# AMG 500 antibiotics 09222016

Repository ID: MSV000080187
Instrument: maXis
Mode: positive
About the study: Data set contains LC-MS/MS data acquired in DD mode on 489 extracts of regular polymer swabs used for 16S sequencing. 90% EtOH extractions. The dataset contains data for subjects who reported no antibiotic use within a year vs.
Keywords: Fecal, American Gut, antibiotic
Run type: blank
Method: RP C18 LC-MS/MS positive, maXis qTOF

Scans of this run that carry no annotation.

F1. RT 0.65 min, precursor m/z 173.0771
84.9604(21)  89.9470(4)  102.9709(5)
107.9510(4)  108.9114(5)  120.9758(8)
126.0487(4)  126.1332(5)  126.9745(5)
140.0681(7)  148.9752(14)  149.9413(14)
150.0173(20)  153.9539(3)  156.9607(8)
162.0051(4)  173.0782(100)

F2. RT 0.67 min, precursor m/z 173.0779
84.9598(34)  99.0015(11)  110.9825(7)
118.9189(9)  130.9329(9)  131.9261(11)
139.0089(12)  148.9762(8)  149.9602(6)
150.0117(39)  151.9349(8)  155.9764(9)
167.9595(7)  173.0777(100)

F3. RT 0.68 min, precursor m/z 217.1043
105.0353(7)  141.9549(9)  149.9811(4)
158.9146(7)  175.0068(4)  188.9231(4)
190.9670(4)  209.9070(5)  217.1046(100)

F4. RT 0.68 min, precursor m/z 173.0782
84.9568(9)  99.0007(7)  102.9663(9)
104.0048(8)  105.0131(11)  119.9509(7)
130.9650(9)  131.9479(8)  131.9962(10)
143.9958(9)  148.9773(5)  149.0232(11)
149.9397(14)  150.0137(17)  156.9596(8)
169.1028(10)  173.0780(100)

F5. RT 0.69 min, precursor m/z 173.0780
84.9601(23)  89.9368(5)  96.9980(11)
99.0037(6)  122.0233(10)  129.0675(5)
132.0000(13)  139.0160(6)  143.9734(8)
145.0777(10)  148.9797(10)  149.9403(9)
150.0160(30)  155.9693(8)  156.9773(9)
162.0085(7)  170.9661(6)  173.0762(100)

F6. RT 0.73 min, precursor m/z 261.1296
115.0517(82)  132.9778(89)  133.0214(95)
183.0530(45)  216.1317(97)  218.9397(63)
219.1007(58)  232.8335(50)  233.0670(100)
234.9405(82)  236.9539(92)  254.9561(74)
255.0508(79)

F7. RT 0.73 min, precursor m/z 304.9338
85.1018(12)  127.8648(12)  130.0470(12)
172.1410(10)  194.1468(12)  202.9558(13)
207.1412(12)  228.8923(12)  237.8754(17)
247.8870(14)  253.8891(16)  255.8906(22)
263.9048(100)  265.1132(12)  265.9011(11)
280.8766(10)  281.9173(13)  303.2638(11)

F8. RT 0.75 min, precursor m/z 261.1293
84.9642(11)  203.0568(13)  214.9146(12)
226.9247(12)  235.0961(6)  237.8799(9)
237.9387(9)  250.9704(6)  252.9606(12)
254.9512(22)  255.9257(9)  256.8738(10)
256.9398(11)  261.1287(100)

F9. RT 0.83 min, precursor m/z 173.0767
84.9595(53)  85.9613(6)  89.9396(8)
104.0085(7)  116.0118(10)  122.0198(13)
125.9633(11)  131.9334(6)  133.9819(14)
142.9437(8)  148.9747(20)  149.9380(7)
150.0137(47)  153.0415(10)  155.1035(6)
155.9680(8)  167.9520(7)  173.0748(100)

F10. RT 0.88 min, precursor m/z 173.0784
84.9596(13)  99.0029(6)  122.0182(8)
132.0037(5)  133.9782(9)  143.9965(12)
148.9745(12)  149.9380(16)  149.9651(6)
150.0102(5)  167.9477(6)  173.0768(100)

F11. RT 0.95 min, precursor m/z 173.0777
83.9705(11)  84.9575(39)  131.9265(10)
132.0019(11)  148.9701(9)  149.9614(7)
150.0100(35)  155.9748(7)  167.9536(9)
173.0769(100)

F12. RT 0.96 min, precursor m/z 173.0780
84.9586(20)  130.9630(12)  131.9310(7)
132.0007(27)  137.0912(8)  148.9779(27)
149.9386(6)  150.0141(24)  151.9395(11)
164.9785(9)  167.9695(8)  168.0242(8)
173.0794(100)

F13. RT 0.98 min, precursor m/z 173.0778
84.9615(20)  89.9416(11)  90.9050(6)
99.0019(8)  102.9703(5)  126.0887(6)
126.9855(9)  131.9305(13)  132.0030(25)
133.9749(8)  140.0356(13)  143.9955(13)
148.9722(8)  149.9444(19)  150.0141(52)
151.9852(3)  154.9529(4)  173.0764(100)

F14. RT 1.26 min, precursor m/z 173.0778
84.9586(23)  86.0965(6)  99.0001(7)
122.0183(24)  123.9330(4)  125.0001(10)
125.9841(10)  126.0646(9)  126.9767(11)
132.0019(11)  142.9828(8)  144.9814(14)
149.0052(8)  150.0112(22)  167.9540(8)
173.0777(100)

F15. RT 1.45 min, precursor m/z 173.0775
84.9601(10)  102.9699(17)  126.9715(21)
128.9474(11)  131.9262(9)  133.9787(12)
142.9872(12)  149.9417(16)  150.0126(77)
150.1273(5)  154.9415(11)  167.9451(7)
170.0540(13)  173.0784(100)

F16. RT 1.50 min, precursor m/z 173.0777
84.9608(22)  88.0151(7)  104.0098(25)
113.0585(7)  130.9759(4)  131.9321(8)
131.9970(8)  142.9841(8)  143.9928(5)
148.9749(6)  149.9408(18)  149.9787(5)
150.0136(16)  152.0293(4)  153.9430(3)
155.9758(12)  162.9539(6)  173.0783(100)

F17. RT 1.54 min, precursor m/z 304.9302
124.1231(14)  227.8852(17)  228.8830(7)
237.8809(8)  245.8915(14)  263.9059(100)
264.9038(10)  279.7054(6)  281.9174(7)
295.3664(12)  297.9432(8)  303.1392(15)

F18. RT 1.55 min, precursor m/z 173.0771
80.9921(4)  84.9598(7)  102.9715(3)
122.0193(5)  131.9292(5)  131.9524(5)
141.9570(6)  143.9916(4)  145.0976(5)
149.9771(6)  150.0145(35)  154.9550(5)
161.0106(3)  167.9460(4)  173.0786(100)

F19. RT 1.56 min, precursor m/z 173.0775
84.9584(27)  85.0432(8)  90.9466(7)
102.9704(7)  122.0229(19)  122.9402(9)
130.9616(5)  132.0026(8)  132.9276(7)
141.1609(5)  150.0118(31)  155.9767(6)
158.0577(3)  168.0219(6)  173.0771(100)

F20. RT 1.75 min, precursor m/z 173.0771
84.9559(5)  123.9486(12)  131.9280(18)
132.0022(11)  143.9992(13)  148.9735(4)
149.9429(36)  150.0150(25)  155.9712(13)
167.9503(10)  169.0004(6)  173.0783(100)

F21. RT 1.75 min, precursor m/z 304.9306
97.1006(11)  127.8659(7)  227.8785(14)
245.8918(40)  246.8907(9)  253.8853(11)
254.9018(9)  263.9048(100)  264.9138(17)
265.9060(12)  271.8503(8)  276.9325(11)
281.9182(31)  283.9174(10)  299.9279(21)

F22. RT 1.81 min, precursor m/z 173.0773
84.9606(10)  85.9502(7)  108.9621(4)
122.0198(9)  125.9591(11)  126.9638(8)
132.0061(11)  142.9857(10)  143.9967(24)
148.9762(6)  149.9387(8)  150.0127(17)
153.9526(7)  155.9698(10)  173.0764(100)

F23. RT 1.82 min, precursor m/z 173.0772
84.9610(34)  89.9032(12)  102.9702(28)
107.9479(12)  128.9881(14)  131.9205(14)
132.0002(8)  137.9663(7)  143.9796(20)
148.9762(29)  149.9407(35)  150.0135(100)
151.0155(11)  154.9706(13)  173.0768(80)

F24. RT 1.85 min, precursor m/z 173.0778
84.9610(11)  107.9497(7)  113.9434(13)
122.0199(15)  132.0001(13)  142.9620(5)
144.0008(9)  148.9727(10)  149.9319(6)
150.0112(34)  154.9673(8)  162.0100(7)
170.9606(7)  173.0779(100)

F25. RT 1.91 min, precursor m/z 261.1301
81.0690(16)  118.9179(21)  144.0001(13)
155.1146(13)  191.0985(13)  196.9032(5)
234.9452(13)  236.9507(28)  237.9486(15)
245.7404(10)  253.9536(16)  254.9605(13)
261.1330(100)

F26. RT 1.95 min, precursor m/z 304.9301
150.9294(14)  177.8591(13)  208.9937(10)
226.9517(13)  238.8803(11)  245.8933(34)
251.8967(13)  253.8812(22)  256.9204(11)
260.8957(15)  263.9035(100)  264.0786(15)
281.9100(54)  282.9160(16)  288.8906(14)
299.9206(13)  302.8510(15)  303.1480(22)

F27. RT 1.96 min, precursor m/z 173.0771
84.9585(13)  88.0108(3)  102.9565(5)
110.9794(6)  125.9841(16)  126.9904(7)
130.9655(5)  131.9310(17)  143.9980(3)
149.9393(5)  150.0144(37)  156.9573(3)
160.9962(8)  162.0077(4)  173.0770(100)

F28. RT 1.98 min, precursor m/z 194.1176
99.9877(8)  121.1530(12)  133.1056(9)
135.0015(5)  135.0442(31)  159.0057(11)
171.9736(7)  172.9532(10)  180.0558(5)
194.1153(100)

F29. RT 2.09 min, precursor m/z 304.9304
205.1341(13)  214.9289(11)  221.8503(11)
228.8894(14)  235.8739(13)  245.1450(11)
245.8924(21)  248.8871(10)  253.8829(21)
263.9035(100)  264.9019(12)  267.8656(12)
274.9021(12)  281.9155(38)  284.9094(11)
286.9157(11)  297.9261(11)  303.1425(16)

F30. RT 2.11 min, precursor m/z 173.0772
84.9583(16)  102.9701(15)  118.9836(9)
125.9860(22)  126.9706(23)  131.0076(10)
131.9531(10)  137.9578(12)  138.9882(10)
142.9836(23)  144.0058(18)  148.9783(14)
149.9707(10)  150.0151(41)  150.9737(18)
151.0191(10)  159.8505(10)  173.0777(100)
